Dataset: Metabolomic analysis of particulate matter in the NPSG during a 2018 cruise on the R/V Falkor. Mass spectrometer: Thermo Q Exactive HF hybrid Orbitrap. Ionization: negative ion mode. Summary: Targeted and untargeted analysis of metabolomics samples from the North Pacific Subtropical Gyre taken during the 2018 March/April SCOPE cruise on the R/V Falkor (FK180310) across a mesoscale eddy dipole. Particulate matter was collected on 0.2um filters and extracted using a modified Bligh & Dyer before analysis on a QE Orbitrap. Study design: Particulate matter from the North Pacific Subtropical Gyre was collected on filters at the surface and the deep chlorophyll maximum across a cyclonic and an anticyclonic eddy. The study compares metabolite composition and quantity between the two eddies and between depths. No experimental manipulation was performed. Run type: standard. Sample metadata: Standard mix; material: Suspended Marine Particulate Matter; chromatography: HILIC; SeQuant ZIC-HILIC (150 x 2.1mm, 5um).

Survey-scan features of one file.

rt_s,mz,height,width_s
1024,177.078,3.2e5,14
1024,60.967,3.2e5,5
1024,172.062,3.1e5,15
1024,97.040,3.0e5,5
1024,198.078,2.5e5,16
1024,146.071,2.4e5,14
1024,99.019,2.3e5,5
1024,135.055,2.3e5,17
1024,190.073,2.3e5,7
1024,191.057,2.0e5,10
1024,114.019,2.0e5,5
1024,140.045,1.9e5,12
1024,201.078,1.9e5,29
1024,161.082,1.8e5,9
1024,185.082,1.8e5,31
1024,152.046,1.7e5,8
1024,183.067,1.6e5,8
1024,113.035,1.6e5,12
1024,205.072,1.6e5,14
1024,121.028,1.5e5,20
1024,227.326,1.4e5,7
1024,160.062,1.4e5,8
1024,228.089,1.4e5,10
1024,165.077,1.3e5,5
1024,151.050,1.2e5,9
1024,89.023,1.1e5,46
1024,127.050,1.1e5,7
1024,101.034,1.0e5,14
1026,78.918,1.3e5,19
1026,156.942,1.3e5,10
1026,560.876,1.7e5,53
1029,311.897,1.1e5,14
1029,208.949,9.6e4,14
1029,242.933,7.4e4,5
1030,94.029,1.6e5,26
1030,96.911,1.3e5,18
1030,101.023,9.0e4,6
1031,138.066,2.9e5,5
1031,69.008,2.2e5,10
1031,100.039,1.6e5,54
1031,140.046,1.1e5,16
1032,129.091,8.9e4,13
1033,76.997,1.3e5,41
1033,99.044,8.0e4,16
1034,134.984,9.7e4,21
1035,61.017,6.1e5,5
1035,60.973,1.6e5,24
1035,61.006,1.4e5,6
1035,188.057,8.9e4,8
1036,60.870,5.6e5,17
1036,164.082,1.0e5,11
1036,176.082,8.3e4,10
1037,130.040,4.5e5,37
1037,174.940,1.5e5,14
1037,139.050,1.3e5,34
1037,184.062,1.2e5,20
1037,228.089,1.1e5,12
1037,174.067,9.8e4,5
1038,122.035,6.3e5,16
1038,111.055,2.9e5,9
1038,61.027,2.5e5,7
1038,161.082,1.2e5,5
1039,94.004,1.2e5,10
1039,138.030,1.1e5,15
1039,83.993,1.1e5,32
1039,157.997,8.7e4,11
1040,80.011,1.1e5,12
1040,134.985,1.0e5,6
1043,173.104,2.5e5,16
1043,213.073,1.1e5,24
1043,107.933,8.0e4,5
1044,90.009,4.0e5,5
1044,93.008,3.3e5,14
1044,61.027,2.9e5,78
1044,178.062,1.4e5,9
1044,249.970,1.2e5,40
1044,146.054,7.9e4,7
1045,135.982,2.3e5,66
1045,94.963,1.2e5,12
1045,142.962,1.0e5,7
1045,119.060,8.1e4,24
1045,113.035,1.4e5,35
1045,131.082,1.2e5,7
1046,60.869,5.4e5,5
1046,61.007,1.4e5,19
1046,121.028,1.3e5,44
1047,61.017,5.7e5,11
1047,210.078,9.5e4,17
1048,60.957,2.8e5,11
1048,227.326,1.9e5,14
1048,129.055,1.2e5,78
1048,157.000,9.7e4,17
1048,194.969,8.9e4,19
1049,60.967,5.8e5,11
1049,65.997,4.6e5,27
1049,152.046,2.2e5,18
1049,134.071,2.2e5,18
1049,108.056,1.2e5,30
1049,96.911,1.2e5,7
1049,173.977,8.4e4,5
1050,101.023,7.4e4,10
1051,60.869,4.9e5,6
1051,311.398,1.2e5,9
1052,95.979,1.3e5,76
1053,95.024,3.9e5,12
1053,98.024,3.2e5,14
1053,99.019,2.1e5,43
1053,200.057,1.0e5,5
1053,76.997,9.3e4,12
1054,81.045,5.2e5,19
1054,61.001,5.2e5,5
1054,107.024,4.4e5,14
1054,108.019,4.0e5,22
1054,69.008,2.3e5,18
1054,61.036,2.1e5,76
1054,172.062,1.8e5,14
1054,166.061,1.8e5,31
1054,110.043,1.5e5,47
1054,60.978,1.4e5,7
1054,94.913,1.2e5,17
1054,179.057,1.1e5,14
1055,66.009,6.0e5,9
1055,158.007,7.1e4,9
1055,198.956,9.3e4,16
1055,134.984,8.9e4,11
1056,120.056,6.0e5,24
1056,111.019,2.9e5,10
1056,190.073,2.3e5,9
1056,96.008,2.1e5,5
1056,67.029,2.1e5,14
1056,178.062,1.9e5,12
1056,165.077,1.6e5,31
1056,108.038,1.5e5,16
1056,104.024,1.4e5,6
1056,216.089,1.4e5,14
1056,138.030,1.4e5,22
1056,137.046,1.2e5,8
1056,84.019,1.1e5,8
1056,151.050,1.1e5,11
1056,188.057,1.1e5,8
1057,174.067,1.3e5,14
1057,161.082,1.1e5,20
1058,61.009,1.3e5,24
1058,96.911,8.7e4,5
1059,94.004,1.7e5,23
1059,127.050,1.2e5,18
1059,156.942,1.1e5,8
1059,203.057,9.3e4,12
1059,126.030,6.9e4,8
1060,60.870,4.5e5,11
1060,89.013,9.2e4,10
1060,203.093,9.2e4,17
1061,61.027,3.0e5,12
1061,94.963,9.6e4,9
1062,100.003,9.6e4,6
1063,311.897,1.5e5,16
1063,96.969,1.1e5,18
1064,207.953,1.1e5,6
1066,107.037,1.1e5,14
1066,96.976,7.1e4,12
1067,60.957,3.0e5,8
1067,60.974,1.8e5,34
1067,135.030,1.7e5,6
1067,83.993,1.2e5,11
1067,213.073,1.2e5,15
1067,84.008,1.1e5,19
1068,136.978,1.5e5,19
1068,157.000,8.6e4,10
1069,205.072,1.1e5,7
1069,134.984,9.4e4,15
1070,116.024,1.6e5,7
1071,117.003,8.1e4,8
1073,166.054,7.3e4,6
1076,60.870,6.2e5,11
1076,61.001,5.8e5,5
1077,69.008,1.5e5,16
1077,98.035,1.1e5,13
1078,207.953,1.1e5,8
1080,129.091,8.6e4,5
1082,140.046,1.3e5,9
1082,89.013,1.1e5,5
1082,201.078,1.1e5,9
1082,133.059,1.0e5,24
1082,165.077,8.7e4,9
1083,160.051,1.5e5,8
1083,199.170,1.4e5,19
1083,139.050,1.2e5,6
1083,89.023,1.0e5,15
1083,161.082,9.3e4,19
1084,61.010,1.7e5,14
1084,205.072,1.1e5,7
1084,194.969,8.6e4,11
1085,213.073,1.1e5,12
1086,61.002,3.1e5,5
1086,135.970,8.2e4,6
1087,134.985,8.8e4,13
1088,157.997,1.0e5,15
1089,158.007,7.6e4,6
1090,61.027,2.5e5,14
1091,96.969,1.1e5,4
1093,60.978,1.5e5,32
1095,61.009,1.8e5,23
1096,61.010,1.5e5,7
1096,156.056,1.4e5,6
1096,161.082,1.4e5,34
1097,89.023,8.8e4,10
1098,227.324,1.8e5,35
1098,78.918,1.4e5,10
1099,100.984,2.8e5,15
1099,96.056,2.1e5,22
1099,165.077,1.9e5,15
1099,173.082,1.9e5,12
1099,94.029,1.9e5,15
1099,210.078,1.7e5,12
1099,119.060,1.5e5,14
1099,174.067,1.3e5,13
1099,183.067,1.3e5,6
1099,196.062,1.2e5,7
1100,95.024,6.4e5,7
1100,108.019,6.4e5,4
1100,159.067,6.3e5,9
1100,171.067,6.3e5,9
1100,175.062,6.2e5,7
1100,86.024,6.0e5,14
1100,110.035,5.9e5,5
1100,98.024,5.9e5,12
1100,93.008,5.8e5,8
1100,121.040,5.8e5,7
1100,133.051,5.7e5,10
1100,189.078,5.5e5,7
1100,162.066,5.4e5,7
1100,138.066,5.2e5,6
1100,125.035,5.1e5,11
1100,149.046,5.1e5,8
1100,97.040,4.9e5,5
1100,177.078,4.9e5,6
1100,147.067,4.8e5,8
1100,99.019,4.8e5,5
1100,111.055,4.8e5,4
1100,111.019,4.7e5,4
1100,173.046,4.4e5,4
1100,90.009,4.2e5,8
1100,186.078,4.2e5,14
1100,160.051,3.8e5,7
1100,137.035,3.8e5,5
1100,161.046,3.8e5,5
1100,187.062,3.8e5,8
1100,150.030,3.7e5,4
1100,152.046,3.6e5,4
1100,202.073,3.3e5,6
1100,172.062,3.3e5,6
1100,135.055,3.2e5,5
1100,146.035,3.2e5,13
1100,96.008,3.1e5,4
1100,191.057,3.0e5,7
1100,144.056,3.0e5,10
1100,140.046,2.9e5,8
1100,138.030,2.9e5,4
1100,198.078,2.9e5,14
1100,113.034,2.9e5,4
1100,119.024,2.9e5,8
1100,69.008,2.9e5,25
1100,164.046,2.9e5,12
1100,166.061,2.6e5,11
1100,114.019,2.4e5,7
1100,139.050,2.4e5,5
1100,94.004,2.4e5,6
1100,123.019,2.4e5,5
1100,158.046,2.3e5,11
1100,190.073,2.3e5,7
1100,216.089,2.3e5,20
1100,201.078,2.2e5,10
1100,178.061,2.2e5,10
1100,193.073,2.1e5,5
1100,84.019,2.1e5,5
1100,228.089,2.1e5,15
1100,100.039,2.1e5,8
1100,185.082,2.0e5,12
1100,89.013,2.0e5,17
1100,160.062,1.9e5,4
1100,205.072,1.8e5,14
1100,108.056,1.8e5,10
1100,188.057,1.8e5,11
1100,104.024,1.7e5,14
1100,120.019,1.7e5,19
1100,142.040,1.7e5,6
1100,179.057,1.7e5,5
1100,200.094,1.6e5,7
1100,184.062,1.6e5,11
1100,84.008,1.6e5,94
1100,110.024,1.5e5,14
1100,133.059,1.4e5,18
1100,135.030,1.4e5,10
1100,127.050,1.3e5,8
1100,225.089,1.3e5,10
1100,191.093,1.3e5,33
1100,147.030,1.2e5,11
1100,96.911,1.2e5,25
1100,135.067,1.1e5,16
1100,177.041,1.1e5,8
1100,94.913,1.1e5,22
1100,230.105,9.8e4,6
1100,154.061,8.8e4,5
1100,129.091,7.3e4,21
1101,60.979,1.2e5,7
1101,158.035,9.3e4,8
1102,156.942,1.4e5,15
1102,346.872,1.0e5,12
1102,117.003,8.8e4,7
1104,61.004,1.4e5,13
1104,107.037,1.2e5,15
1104,213.073,1.0e5,33
1105,73.028,1.6e5,155
1105,208.949,1.2e5,22
1105,198.956,8.0e4,5
1106,128.034,7.9e4,9
1108,61.011,1.7e5,7
1108,60.973,1.7e5,24
1108,60.974,1.5e5,24
1108,96.969,1.3e5,23
1108,207.953,1.1e5,5
1109,214.080,9.0e4,6
1110,150.959,2.1e5,21
1110,101.060,1.8e5,19
1110,117.003,9.6e4,22
1110,135.970,9.0e4,7
1112,61.036,2.2e5,39
1112,193.973,2.0e5,33
1112,138.030,1.6e5,12
1112,89.023,1.6e5,13
1112,121.028,1.5e5,58
1112,83.993,1.4e5,28
1112,129.055,1.3e5,27
1112,174.067,1.2e5,31
1112,112.039,8.2e4,13
1112,166.054,1.1e5,9
1112,157.000,8.2e4,8
1112,210.078,8.2e4,6
1113,61.002,3.2e5,8
1116,61.027,2.7e5,23
1116,184.062,1.2e5,5
1116,194.969,8.1e4,11
1117,125.035,3.6e5,5
1117,207.953,1.4e5,23
1118,134.984,9.6e4,8
1119,227.327,1.9e5,9
1121,150.030,2.1e5,20
1121,191.057,1.9e5,14
1121,67.029,1.9e5,7
1121,127.050,1.5e5,19
1121,146.054,9.4e4,6
1121,100.003,8.0e4,6
1122,157.997,9.1e4,10
1122,158.008,8.3e4,18
1122,85.028,1.1e5,11
1122,310.898,7.1e4,5
1123,220.938,7.6e4,6
1124,215.093,6.7e4,10
1125,96.969,1.4e5,5
1125,63.999,1.3e5,13
1125,110.024,7.8e4,16
1127,199.170,1.2e5,42
1127,78.918,1.2e5,24
1127,213.089,1.2e5,10
1128,94.913,1.7e5,24
1128,346.872,1.6e5,14
1128,188.057,9.5e4,10
1129,96.911,1.4e5,11
1129,156.056,9.6e4,11
1130,60.967,5.0e5,6
1130,101.023,1.2e5,7
1131,108.039,1.2e5,8
1131,208.949,1.0e5,10
1131,171.138,6.9e4,6
1131,61.009,1.5e5,27
1132,60.982,5.7e5,9
1132,560.876,1.1e5,11
1132,129.091,1.0e5,24
1133,134.985,1.0e5,24
1134,61.009,1.6e5,24
1136,108.056,1.1e5,14
1136,165.077,1.1e5,13
1136,200.094,8.6e4,18
1137,60.974,1.6e5,19
1137,157.997,1.0e5,8
1138,152.046,2.0e5,24
1139,185.082,1.3e5,17
1140,94.963,1.1e5,45
1140,89.023,1.1e5,14
1141,60.957,2.9e5,61
1141,60.975,1.3e5,11
1141,213.073,1.0e5,14
1141,228.089,1.2e5,8
1141,107.037,1.1e5,7
1141,158.046,1.0e5,14
1142,184.062,1.1e5,22
1142,230.967,9.7e4,12
1142,200.057,7.3e4,8
1143,150.066,5.5e5,24
1143,108.019,4.1e5,6
